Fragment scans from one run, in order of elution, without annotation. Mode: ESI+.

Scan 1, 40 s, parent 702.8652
[226.9515, 100] [158.9642, 67] [90.9765, 32]

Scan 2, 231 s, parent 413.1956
[244.0855, 100] [226.0748, 27] [262.0961, 17] [395.1849, 17]

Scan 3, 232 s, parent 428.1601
[300.0509, 100] [410.1125, 63] [369.1124, 63] [313.0619, 26] [241.0361, 26] [259.0379, 20]
[197.0269, 10] [242.0341, 10] [282.0615, 8] [243.0337, 8] [411.1079, 7] [339.1135, 5]
[366.1432, 4] [317.9788, 3] [327.0821, 3] [184.9730, 3] [365.1163, 3] [367.1588, 3]
[341.0848, 3] [314.0614, 3] [384.1333, 2] [368.2718, 2] [355.1114, 2] [338.1384, 2]
[392.1065, 2] [312.3166, 2]

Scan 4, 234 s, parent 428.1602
[300.0256, 100] [410.1030, 86] [369.1140, 64] [312.9959, 29] [240.9972, 24] [259.0183, 17]
[381.9588, 10] [196.9933, 10] [243.0853, 8] [281.9901, 8] [411.1270, 8] [242.0343, 8]
[392.1215, 7] [339.1412, 6] [366.1112, 6] [328.0584, 5] [384.1522, 5] [365.1232, 4]
[412.0101, 4] [368.1049, 4] [327.0676, 4] [318.1042, 4] [370.0813, 4] [367.1692, 3]
[383.1030, 3] [341.1055, 3] [387.0211, 3] [184.9342, 3] [400.0158, 3] [396.1243, 3]
[386.1448, 3] [226.0910, 3] [355.1693, 3] [390.0196, 2] [314.0606, 2] [338.2338, 2]

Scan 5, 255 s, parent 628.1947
[609.9929, 100] [354.9415, 94] [591.9780, 74] [581.9507, 74] [371.0416, 71] [570.2502, 65]
[497.9357, 37] [584.0776, 36] [590.1201, 28] [445.1839, 25] [429.0964, 22] [592.8851, 20]
[223.0312, 19] [611.1458, 19] [237.9876, 19] [568.0951, 16] [596.1928, 15] [516.1097, 14]
[266.9676, 13] [373.1271, 13] [575.4260, 12] [479.8520, 12] [605.6624, 11] [530.1915, 10]
[619.2755, 10] [475.1233, 10] [560.1312, 9] [608.3793, 9] [613.6511, 9] [548.1371, 9]
[487.0606, 9] [556.1262, 8] [207.0324, 8] [600.3528, 8] [538.1511, 8] [274.0950, 8]

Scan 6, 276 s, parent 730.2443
[429.0071, 100] [340.9533, 41] [445.0405, 37] [371.0339, 34] [354.9880, 32] [711.9635, 16]
[280.9497, 13] [266.9384, 8] [324.9897, 7] [519.0460, 6] [684.0168, 6] [296.9865, 6]
[222.9719, 5] [693.9081, 5] [503.0701, 3] [265.0485, 3] [248.9548, 2] [250.9356, 2]
[713.6462, 2]

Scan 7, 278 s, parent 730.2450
[429.0184, 100] [445.0429, 43] [371.0124, 35] [340.9407, 33] [354.9706, 27] [280.9470, 14]
[711.9556, 13] [266.9386, 8] [297.0150, 7] [693.9603, 6] [250.9094, 6] [325.0052, 5]
[223.0160, 4] [684.0054, 3] [519.1019, 3] [503.0695, 3] [264.9979, 2] [697.7960, 2]
[667.1399, 2]

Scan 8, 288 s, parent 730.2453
[429.0149, 100] [340.9372, 49] [445.0006, 47] [371.0023, 40] [354.9645, 36] [281.0297, 15]
[711.7426, 13] [712.4103, 11] [266.8921, 10] [324.9275, 9] [693.9103, 9] [297.0886, 8]
[683.9925, 6] [519.1132, 5] [697.9418, 5] [666.9486, 4] [250.8711, 3] [222.9786, 3]
[703.5665, 3] [503.0807, 3] [248.9823, 3] [681.0923, 2] [668.1178, 2] [688.7540, 2]
[685.8826, 2] [671.9524, 2] [268.9208, 2] [358.9578, 2] [680.0292, 2]

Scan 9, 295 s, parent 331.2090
[273.1280, 100] [313.0999, 79] [285.0629, 32] [295.1068, 20] [303.0829, 18] [299.0569, 17]
[271.1003, 16] [289.9320, 14] [215.0513, 13] [255.1094, 13] [287.1612, 11] [289.2103, 10]
[321.9771, 10] [253.0832, 8] [275.1289, 7] [314.1829, 7] [286.1371, 7] [197.0862, 5]
[230.9691, 5] [259.0839, 5] [170.1548, 5] [257.1688, 4] [268.1818, 4] [267.1481, 4]
[243.1117, 4] [245.1021, 3] [272.0967, 3] [229.1402, 3] [261.1209, 3] [258.2008, 3]
[288.2506, 3] [239.0577, 3] [175.0850, 3] [233.1591, 3] [201.1066, 2] [156.1569, 2]

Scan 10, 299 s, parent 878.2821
[355.0391, 100] [280.9556, 28] [502.9797, 22] [429.0184, 21] [860.1166, 19] [340.9427, 17]
[445.0888, 17] [371.0432, 15] [266.8962, 15] [325.0037, 7] [842.0210, 7] [326.9552, 6]
[846.5570, 6] [815.0779, 5] [845.6177, 4] [519.0850, 4] [265.0669, 4] [820.2979, 4]
[296.9772, 3] [576.8420, 3] [862.8505, 3] [839.9827, 3] [844.9088, 2] [836.2671, 2]
[860.7290, 2] [832.4847, 2] [842.9205, 2]

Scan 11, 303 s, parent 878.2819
[354.9557, 100] [859.9315, 29] [371.0108, 26] [445.0123, 21] [429.0541, 20] [340.9672, 18]
[280.9288, 18] [503.0235, 15] [842.2111, 13] [266.9072, 13] [845.8798, 11] [663.0790, 11]
[324.9034, 8] [415.0133, 6] [264.9904, 5] [250.8977, 4] [862.5219, 4] [815.0709, 4]
[296.9942, 4] [326.8895, 4] [848.3654, 4] [832.0082, 4] [846.6108, 4] [816.1962, 3]
[847.5131, 3] [818.2584, 3] [849.9485, 3] [662.0219, 3] [860.7975, 3] [843.6757, 3]
[812.0131, 3] [839.8658, 3] [519.0790, 3] [834.2544, 3] [541.0561, 2] [785.8726, 2]

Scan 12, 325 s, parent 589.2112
[544.1895, 100] [528.1943, 38] [510.1827, 22] [526.2142, 15] [274.1426, 13] [275.1135, 13]
[499.2049, 11] [481.1931, 9] [302.1239, 8] [543.2182, 8] [264.8927, 6] [492.1732, 6]
[558.1597, 6] [349.6678, 6] [312.9182, 5] [310.9557, 5] [447.5377, 5] [580.3517, 5]
[261.8453, 5] [268.9680, 5] [406.6743, 5] [168.0916, 5] [163.0950, 5] [332.2428, 5]
[208.8721, 5]

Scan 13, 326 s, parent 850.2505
[354.9877, 100] [429.0257, 28] [503.0710, 27] [444.9936, 26] [280.9491, 25] [370.9979, 22]
[340.9785, 17] [266.8980, 15] [815.0331, 15] [832.1008, 12] [814.0883, 7] [577.0182, 7]
[721.2992, 6] [519.1007, 6] [324.8960, 5] [415.0137, 5] [250.9070, 4] [296.9394, 3]
[326.9762, 3] [248.8997, 2] [818.0500, 2] [264.9613, 2]

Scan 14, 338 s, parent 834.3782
[721.2944, 100] [392.1747, 51] [650.2206, 32] [806.3829, 23] [539.2432, 20] [749.2895, 13]
[279.0800, 7] [415.2163, 7] [731.2764, 7] [278.0959, 6] [443.2117, 5] [737.3240, 5]
[816.3679, 4] [817.3505, 4] [512.2681, 4] [787.3405, 4] [285.1055, 4] [763.3041, 3]
[541.2028, 3] [295.1223, 3] [640.2339, 3] [302.1321, 3] [540.2618, 2] [800.3858, 2]
[454.9855, 2]

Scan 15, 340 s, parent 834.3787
[721.2944, 100] [392.1748, 53] [650.2208, 28] [806.3839, 27] [539.2436, 18] [749.2891, 15]
[278.0959, 8] [443.2114, 8] [415.2168, 7] [816.3635, 6] [731.2784, 5] [279.0792, 5]
[541.2040, 4] [652.2349, 4] [763.3036, 3] [285.1060, 3] [787.3394, 3] [817.3472, 3]
[737.3214, 3] [512.2669, 3] [732.4446, 3] [559.2137, 3] [640.2341, 2] [302.1316, 2]

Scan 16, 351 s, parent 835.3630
[722.2783, 100] [393.1588, 52] [723.2812, 44] [651.2047, 38] [807.3667, 27] [652.2081, 16]
[279.0796, 15] [808.3694, 14] [750.2726, 10] [394.1619, 10] [540.2276, 9] [415.2155, 8]
[817.3516, 7] [443.2108, 5] [738.3079, 4] [751.2753, 4] [302.1315, 4] [732.2626, 4]
[818.3538, 4] [512.2689, 4] [788.3235, 3] [541.2306, 3] [285.1058, 3] [296.1062, 3]
[653.2195, 3] [641.2203, 2] [764.2893, 2] [739.3124, 2] [427.1440, 2] [791.3758, 2]

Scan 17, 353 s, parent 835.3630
[722.2784, 100] [393.1588, 40] [651.2051, 27] [807.3666, 24] [750.2728, 10] [279.0797, 8]
[817.3519, 7] [540.2284, 6] [443.2108, 5] [738.3102, 5] [732.2624, 4] [415.2168, 4]
[764.2888, 3] [791.3722, 3] [641.2187, 3] [285.1056, 2] [302.1320, 2] [512.2678, 2]
[788.3234, 2]

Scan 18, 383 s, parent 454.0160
[397.9234, 100] [412.8313, 12] [397.0931, 10] [436.1392, 6] [381.7857, 5] [430.8742, 4]
[415.9413, 4] [408.0361, 3] [396.3262, 3] [417.9003, 3] [422.1844, 2]

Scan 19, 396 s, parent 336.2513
[304.1882, 100] [318.2409, 16] [236.1258, 14] [276.1935, 11] [222.1099, 7] [237.1342, 6]
[297.9675, 4] [319.1934, 3] [307.1788, 3] [204.0453, 3] [249.9749, 3] [192.0995, 3]
[160.0318, 3] [303.7346, 3] [104.9562, 3] [197.9197, 3] [136.0938, 3]

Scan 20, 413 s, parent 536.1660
[299.0618, 100] [167.0555, 35] [344.9764, 26] [91.0572, 17] [149.0449, 15] [281.0507, 11]
[359.0284, 10] [239.0952, 9] [225.0430, 7] [223.0638, 4] [283.0298, 4] [415.0382, 3]

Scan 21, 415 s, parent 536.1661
[299.0617, 100] [167.0555, 37] [344.9763, 25] [91.0572, 18] [149.0449, 17] [281.0504, 11]
[359.0285, 10] [239.0949, 10] [225.0427, 8] [223.0637, 5] [283.0310, 4] [415.0354, 3]
[221.0839, 3] [326.9648, 2]

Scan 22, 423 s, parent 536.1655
[299.0615, 100] [167.0554, 36] [344.9760, 25] [149.0448, 16] [91.0571, 15] [281.0503, 12]
[359.0281, 10] [239.0948, 8] [225.0429, 7] [223.0635, 5] [283.0303, 4] [415.0364, 3]
[235.1416, 2] [73.0465, 2] [221.0837, 2]

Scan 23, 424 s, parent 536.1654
[299.0616, 100] [167.0554, 36] [344.9762, 25] [91.0571, 16] [149.0449, 16] [281.0504, 11]
[359.0284, 10] [239.0948, 8] [225.0428, 6] [223.0635, 5] [283.0300, 4] [415.0362, 4]
[221.0844, 3] [73.0465, 2]

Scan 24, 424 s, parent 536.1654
[299.0618, 100] [503.1077, 79] [519.1389, 43] [281.0508, 20] [415.0366, 12] [359.0277, 4]
[283.0301, 3] [239.0943, 2]

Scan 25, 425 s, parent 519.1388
[299.0613, 100] [167.0553, 38] [344.9758, 23] [91.0570, 21] [332.2180, 18] [281.0508, 15]
[149.0450, 12] [239.0952, 11] [283.0299, 8] [225.0431, 7] [345.7546, 4] [210.1111, 4]
[268.9606, 4] [119.0219, 4] [227.0227, 4] [74.9717, 4] [248.9870, 4] [125.8611, 4]
[76.0306, 4] [362.9346, 4] [57.0231, 4] [155.9160, 4] [243.2723, 4] [143.8721, 3]
[303.1499, 3] [399.7410, 3] [147.8832, 3] [57.0271, 3]

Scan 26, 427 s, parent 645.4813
[334.1657, 100] [627.2983, 77] [609.2447, 29] [628.2878, 13] [601.2515, 12] [613.2596, 11]
[610.2939, 8] [636.2273, 8] [599.3644, 7] [630.8049, 6] [613.9503, 6] [615.4896, 5]
[348.1726, 5] [473.2849, 5] [458.3759, 5] [547.4009, 5] [607.1622, 5] [600.3687, 4]
[595.3964, 4] [583.4391, 4] [517.2200, 4] [497.2052, 4] [620.6011, 4] [472.3410, 3]
[487.3658, 3] [350.1876, 3] [618.3761, 3] [475.3814, 3] [617.4532, 3] [587.3871, 3]
[465.3271, 3] [557.3755, 3] [459.2137, 3] [581.3508, 3] [591.7947, 3] [474.2460, 3]

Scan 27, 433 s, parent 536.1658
[299.0619, 100] [167.0556, 33] [344.9767, 24] [91.0573, 17] [149.0450, 16] [281.0508, 11]
[239.0952, 10] [359.0286, 9] [225.0432, 6] [223.0639, 4] [283.0307, 4] [415.0369, 4]
[221.0846, 3] [73.0467, 2]

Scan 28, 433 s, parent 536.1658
[299.0620, 100] [503.1081, 78] [519.1393, 36] [281.0511, 22] [415.0371, 14] [359.0285, 5]
[283.0308, 4] [239.0952, 3]

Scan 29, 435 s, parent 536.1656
[299.0617, 100] [167.0555, 35] [344.9765, 24] [91.0572, 18] [149.0450, 16] [281.0506, 11]
[359.0285, 9] [239.0950, 8] [225.0430, 6] [223.0637, 4] [283.0306, 4] [415.0363, 3]
[221.0843, 2] [73.0466, 2]

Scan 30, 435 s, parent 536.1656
[299.0620, 100] [503.1081, 75] [519.1393, 38] [281.0511, 21] [415.0370, 15] [359.0289, 5]
[283.0308, 4] [239.0952, 2] [503.0622, 2]

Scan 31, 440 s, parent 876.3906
[721.2410, 100] [650.2200, 41] [858.3051, 14] [721.8866, 8] [392.1741, 6] [720.6387, 6]
[848.3391, 3]

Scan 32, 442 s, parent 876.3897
[721.2427, 100] [650.2059, 31] [858.3287, 11] [392.1377, 5] [848.3434, 3]

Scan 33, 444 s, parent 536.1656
[299.0615, 100] [167.0555, 33] [344.9762, 24] [149.0449, 19] [91.0572, 18] [281.0507, 11]
[359.0282, 10] [239.0949, 9] [225.0429, 7] [300.0615, 6] [223.0636, 5] [415.0363, 4]
[283.0302, 4] [221.0842, 3] [73.0466, 2]

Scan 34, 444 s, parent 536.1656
[299.0615, 100] [503.1073, 62] [519.1385, 23] [281.0507, 20] [415.0363, 17] [504.1078, 10]
[520.1388, 7] [300.0616, 6] [359.0283, 6] [283.0303, 5] [239.0948, 3]

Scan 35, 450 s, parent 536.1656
[299.0615, 100] [167.0555, 31] [344.9762, 24] [91.0571, 18] [149.0449, 17] [281.0505, 12]
[359.0282, 10] [239.0949, 9] [300.0618, 7] [225.0428, 7] [223.0637, 5] [415.0365, 4]
[283.0304, 3] [221.0842, 3] [240.1205, 2] [320.2558, 2]

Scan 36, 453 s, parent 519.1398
[299.0617, 100] [167.0555, 39] [344.9762, 29] [91.0572, 24] [149.0448, 16] [281.0505, 11]
[283.0298, 9] [225.0434, 8] [239.0946, 7] [359.0286, 7] [318.2409, 6] [224.1264, 4]
[332.2201, 3] [73.0468, 3] [182.8338, 2] [223.0642, 2] [415.0366, 2] [221.0855, 2]
[240.0275, 2] [318.8319, 2]

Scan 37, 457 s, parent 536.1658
[299.0616, 100] [503.1073, 92] [519.1384, 56] [281.0505, 18] [415.0372, 12] [320.2557, 8]
[316.2244, 6] [321.2586, 5] [518.9370, 4] [334.2348, 4] [474.2148, 4] [494.3876, 3]
[348.2509, 3] [194.1147, 2] [322.1338, 2] [238.2958, 2] [357.7817, 2] [253.0740, 2]
[246.0330, 2] [257.2222, 2] [470.8247, 2] [238.1051, 2] [263.0398, 2] [220.1549, 2]
[215.1724, 2] [190.1064, 2]

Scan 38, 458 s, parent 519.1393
[299.0615, 100] [167.0554, 47] [344.9761, 31] [91.0571, 26] [149.0448, 17] [281.0504, 11]
[239.0946, 9] [225.0426, 8] [283.0301, 8] [359.0283, 7] [224.1258, 6] [318.2404, 6]
[221.0842, 3] [73.0467, 3] [332.2198, 3] [342.9975, 3] [316.2244, 2]

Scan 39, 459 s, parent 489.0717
[196.0944, 100] [316.2244, 75] [361.2459, 58] [194.1149, 28] [489.0720, 20] [347.2309, 18]
[418.9949, 13] [210.1096, 12] [247.1488, 9] [304.2223, 9] [318.2394, 8] [246.1466, 8]
[207.9714, 7] [89.9551, 5] [383.0892, 5] [180.0991, 5] [170.1175, 5] [420.8456, 5]
[291.2696, 5] [149.0449, 5] [175.8509, 5] [284.7221, 4] [338.7264, 4] [244.2566, 4]
[146.0177, 4] [332.2223, 4] [63.9900, 4]

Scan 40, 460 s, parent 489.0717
[316.1745, 100] [471.1657, 55] [361.2165, 44] [196.0144, 28] [400.9561, 26] [472.3164, 24]
[318.2553, 9] [347.2715, 9] [332.2017, 9] [454.3139, 9] [465.9456, 8] [194.0438, 8]
[472.9392, 7] [474.5073, 6] [445.3251, 5] [447.2057, 5] [443.4239, 4] [238.1039, 4]
[210.1056, 4] [475.1728, 4] [393.2381, 4] [304.2742, 4] [457.0778, 4] [302.1722, 4]
[446.2626, 3] [479.7860, 3] [461.3040, 3] [453.2629, 3] [334.2461, 3] [455.3531, 2]
[444.4652, 2] [320.3205, 2] [449.1152, 2] [437.2484, 2] [180.0557, 2] [290.1942, 2]

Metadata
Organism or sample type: Cyanobacteria
Acquired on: LTQ Orbitrap Elite
Preparation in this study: LTQ Orbitrap Elite, high-resolution Orbitrap readout; targeted and DDA MS2 and MS3 with HCD and CID fragmentation.
Study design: High-resolution MS2 and MS3 fragmentation experiments on the cyanobacterial natural product toronamide, acquired in targeted and data-dependent modes with HCD and CID. The runs compare acquisition methods rather than biological conditions.
Run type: standard
Material: toronamide
Method: MS2 CID and HCD
Project: Toronamide high-resolution MS2 and MS3
Tags: Toronamide, MS3, Fragmentation Trees
